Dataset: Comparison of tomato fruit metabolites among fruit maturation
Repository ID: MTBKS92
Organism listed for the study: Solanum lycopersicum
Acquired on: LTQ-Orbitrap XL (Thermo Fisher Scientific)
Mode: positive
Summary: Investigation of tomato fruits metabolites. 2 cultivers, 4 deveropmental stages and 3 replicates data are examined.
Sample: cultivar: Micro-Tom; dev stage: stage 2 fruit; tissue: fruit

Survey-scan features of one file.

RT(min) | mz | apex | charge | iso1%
1.19 | 351.014 | 8.6e4 | - | -
1.19 | 226.011 | 8.1e4 | - | -
1.19 | 428.036 | 7.7e4 | - | -
1.19 | 315.048 | 6.8e4 | - | -
1.19 | 175.060 | 6.0e4 | - | -
1.19 | 362.999 | 5.4e4 | - | -
1.19 | 369.011 | 5.4e4 | - | -
1.19 | 349.025 | 5.1e4 | - | -
1.19 | 305.087 | 4.9e4 | - | -
1.19 | 229.975 | 4.8e4 | - | -
1.19 | 189.076 | 4.1e4 | - | -
1.19 | 578.096 | 4.0e4 | - | -
1.21 | 322.113 | 6.0e4 | - | -
1.21 | 1118.723 | 5.3e4 | 1 | 70
1.21 | 182.985 | 4.3e4 | - | -
1.21 | 151.097 | 3.9e4 | - | -
1.21 | 476.936 | 3.8e4 | - | -
1.23 | 569.044 | 3.8e4 | - | -
1.25 | 141.018 | 3.4e5 | 1 | 7
1.25 | 810.917 | 2.1e5 | 1 | 14
1.25 | 194.066 | 1.6e5 | - | -
1.25 | 422.986 | 1.6e5 | - | -
1.25 | 287.980 | 1.6e5 | - | -
1.25 | 300.024 | 1.4e5 | 2 | 18
1.25 | 393.024 | 1.4e5 | - | -
1.25 | 811.418 | 8.8e4 | - | -
1.25 | 391.036 | 7.3e4 | - | -
1.25 | 141.959 | 7.0e4 | - | -
1.25 | 300.129 | 5.6e4 | - | -
1.25 | 583.063 | 5.5e4 | - | -
1.25 | 262.998 | 4.6e4 | - | -
1.25 | 411.023 | 4.5e4 | - | -
1.28 | 662.214 | 1.8e5 | - | -
1.28 | 492.192 | 5.9e4 | - | -
1.28 | 475.166 | 4.7e4 | - | -
1.28 | 210.097 | 3.9e4 | - | -
1.30 | 238.092 | 2.7e5 | - | -
1.30 | 324.059 | 2.5e5 | - | -
1.30 | 339.092 | 2.1e5 | - | -
1.30 | 309.088 | 2.0e5 | - | -
1.30 | 356.119 | 1.9e5 | - | -
1.30 | 664.116 | 1.7e5 | - | -
1.30 | 172.060 | 1.6e5 | - | -
1.30 | 162.022 | 1.5e5 | - | -
1.30 | 500.118 | 9.7e4 | - | -
1.30 | 330.118 | 6.6e4 | - | -
1.30 | 427.100 | 5.0e4 | - | -
1.30 | 410.074 | 4.6e4 | - | -
1.30 | 622.219 | 4.4e4 | - | -
1.30 | 327.270 | 3.8e4 | - | -
1.31 | 372.114 | 3.1e5 | 1 | 11
1.31 | 276.108 | 3.1e5 | - | -
1.31 | 332.134 | 3.0e5 | - | -
1.31 | 222.097 | 2.6e5 | - | -
1.31 | 332.562 | 2.4e5 | - | -
1.31 | 349.067 | 2.3e5 | - | -
1.31 | 152.057 | 1.8e5 | - | -
1.31 | 123.047 | 1.6e5 | - | -
1.31 | 133.032 | 1.5e5 | - | -
1.31 | 536.161 | 1.4e5 | - | -
1.31 | 470.144 | 1.4e5 | - | -
1.31 | 144.102 | 1.2e5 | - | -
1.31 | 337.076 | 1.1e5 | - | -
1.31 | 233.059 | 1.1e5 | - | -
1.31 | 482.107 | 1.1e5 | - | -
1.31 | 282.120 | 9.4e4 | - | -
1.31 | 247.092 | 8.8e4 | - | -
1.31 | 344.134 | 8.7e4 | - | -
1.31 | 160.060 | 8.1e4 | - | -
1.31 | 263.087 | 7.8e4 | - | -
1.31 | 239.112 | 7.5e4 | - | -
1.31 | 327.265 | 6.8e4 | - | -
1.31 | 111.008 | 6.8e4 | - | -
1.31 | 256.129 | 6.5e4 | - | -
1.31 | 211.058 | 6.2e4 | - | -
1.31 | 274.092 | 6.1e4 | - | -
1.31 | 116.071 | 6.0e4 | - | -
1.31 | 371.113 | 5.0e4 | - | -
1.31 | 122.027 | 4.2e4 | - | -
1.33 | 206.066 | 3.3e5 | - | -
1.33 | 170.081 | 2.2e5 | - | -
1.33 | 307.083 | 2.0e5 | - | -
1.33 | 154.086 | 1.7e5 | - | -
1.33 | 120.066 | 1.5e5 | - | -
1.33 | 144.066 | 9.8e4 | - | -
1.33 | 151.152 | 8.8e4 | - | -
1.33 | 137.060 | 8.5e4 | - | -
1.33 | 192.087 | 8.3e4 | - | -
1.33 | 594.115 | 5.7e4 | - | -
1.33 | 174.112 | 5.1e4 | - | -
1.33 | 786.142 | 4.9e4 | - | -
1.33 | 540.612 | 3.8e4 | - | -
1.35 | 402.088 | 2.3e5 | 1 | 15
1.35 | 631.008 | 2.1e5 | 1 | 19
1.35 | 210.057 | 2.0e5 | - | -
1.35 | 404.035 | 2.0e5 | 2 | 26
1.35 | 224.095 | 9.0e4 | - | -
1.35 | 106.069 | 8.0e4 | - | -
1.35 | 500.048 | 6.6e4 | - | -
1.35 | 344.091 | 6.2e4 | - | -
1.35 | 236.076 | 3.9e4 | - | -
1.38 | 599.058 | 2.3e5 | 1 | 28
1.38 | 286.092 | 1.1e5 | - | -
1.38 | 338.075 | 1.0e5 | - | -
1.38 | 601.047 | 8.3e4 | - | -
1.38 | 621.053 | 4.3e4 | - | -
1.40 | 615.035 | 2.7e5 | 1 | 22
1.40 | 314.144 | 2.0e5 | 1 | 12
1.40 | 437.104 | 1.4e5 | - | -
1.40 | 436.985 | 7.3e4 | - | -
1.40 | 454.130 | 7.2e4 | - | -
1.40 | 807.062 | 6.9e4 | - | -
1.40 | 650.215 | 4.8e4 | - | -
1.40 | 442.976 | 4.1e4 | - | -
1.40 | 429.026 | 3.9e4 | - | -
1.42 | 267.107 | 3.2e5 | 1 | 12
1.42 | 305.063 | 2.6e5 | - | -
1.42 | 343.123 | 1.3e5 | - | -
1.42 | 381.079 | 1.3e5 | 1 | 15
1.42 | 393.983 | 8.0e4 | - | -
1.42 | 513.054 | 7.3e4 | - | -
1.42 | 258.108 | 4.7e4 | - | -
1.42 | 335.074 | 4.3e4 | - | -
1.44 | 221.092 | 2.1e5 | - | -
1.44 | 225.043 | 1.6e5 | - | -
1.44 | 402.161 | 8.8e4 | - | -
1.44 | 315.048 | 8.2e4 | - | -
1.44 | 584.219 | 8.0e4 | - | -
1.44 | 423.008 | 7.7e4 | - | -
1.44 | 398.053 | 3.9e4 | - | -
1.47 | 212.008 | 1.5e5 | 2 | 15
1.47 | 322.107 | 1.1e5 | - | -
1.47 | 214.011 | 1.1e5 | - | -
1.47 | 200.055 | 6.6e4 | - | -
1.47 | 193.082 | 6.6e4 | - | -
1.47 | 398.202 | 6.3e4 | - | -
1.47 | 236.999 | 5.0e4 | - | -
1.47 | 587.094 | 4.3e4 | - | -
1.49 | 214.071 | 2.3e5 | - | -
1.49 | 232.082 | 1.3e5 | - | -
1.49 | 603.072 | 6.5e4 | - | -
1.49 | 472.112 | 6.0e4 | - | -
1.49 | 136.508 | 4.6e4 | - | -
1.49 | 307.150 | 4.0e4 | - | -
1.52 | 170.045 | 2.6e5 | - | -
1.52 | 165.055 | 2.3e5 | - | -
1.52 | 287.980 | 2.1e5 | 1 | 10
1.52 | 362.086 | 2.0e5 | 1 | 11
1.52 | 241.155 | 2.0e5 | 1 | 13
1.52 | 176.092 | 1.9e5 | - | -
1.52 | 408.186 | 1.7e5 | 1 | 20
1.52 | 324.129 | 1.7e5 | - | -
1.52 | 226.011 | 1.2e5 | - | -
1.52 | 631.198 | 1.1e5 | - | -
1.52 | 205.082 | 9.5e4 | - | -
1.52 | 192.069 | 8.6e4 | - | -
1.52 | 139.050 | 7.6e4 | - | -
1.52 | 136.076 | 7.3e4 | - | -
1.52 | 307.102 | 6.7e4 | - | -
1.52 | 302.039 | 6.5e4 | - | -
1.52 | 327.253 | 5.6e4 | - | -
1.52 | 458.166 | 4.9e4 | - | -
1.52 | 157.021 | 4.2e4 | - | -
1.52 | 220.082 | 4.1e4 | - | -
1.52 | 469.145 | 4.1e4 | - | -
1.52 | 589.083 | 3.9e4 | - | -
1.52 | 374.108 | 3.8e4 | - | -
1.54 | 427.017 | 1.6e5 | 1 | 11
1.54 | 262.998 | 9.1e4 | - | -
1.54 | 342.139 | 7.9e4 | - | -
1.54 | 319.150 | 7.3e4 | - | -
1.54 | 322.150 | 4.5e4 | - | -
1.56 | 206.102 | 2.7e5 | 1 | 7
1.56 | 704.224 | 8.4e4 | 1 | 37
1.56 | 366.133 | 6.0e4 | - | -
1.56 | 426.009 | 5.6e4 | - | -
1.58 | 276.108 | 2.8e5 | 1 | 9
1.58 | 166.072 | 9.4e4 | - | -
1.58 | 474.218 | 7.3e4 | - | -
1.58 | 332.074 | 6.0e4 | - | -
1.58 | 339.059 | 4.8e4 | - | -
1.60 | 328.125 | 1.8e5 | 1 | 11
1.60 | 397.056 | 8.9e4 | - | -
1.60 | 206.026 | 5.2e4 | - | -
1.62 | 378.081 | 7.5e4 | - | -
1.62 | 198.646 | 5.4e4 | - | -
1.62 | 561.215 | 5.1e4 | - | -
1.62 | 431.202 | 4.4e4 | - | -
1.64 | 414.176 | 1.6e5 | 1 | 25
1.64 | 191.103 | 4.7e4 | - | -
1.64 | 664.230 | 4.3e4 | - | -
1.64 | 370.153 | 4.1e4 | - | -
1.66 | 145.050 | 3.2e5 | - | -
1.66 | 194.085 | 7.0e4 | - | -
1.71 | 187.155 | 6.2e4 | - | -
1.71 | 172.060 | 5.8e4 | - | -
1.71 | 140.034 | 5.1e4 | - | -
1.71 | 368.155 | 4.1e4 | - | -
1.73 | 190.071 | 2.5e5 | - | -
1.73 | 233.113 | 7.1e4 | - | -
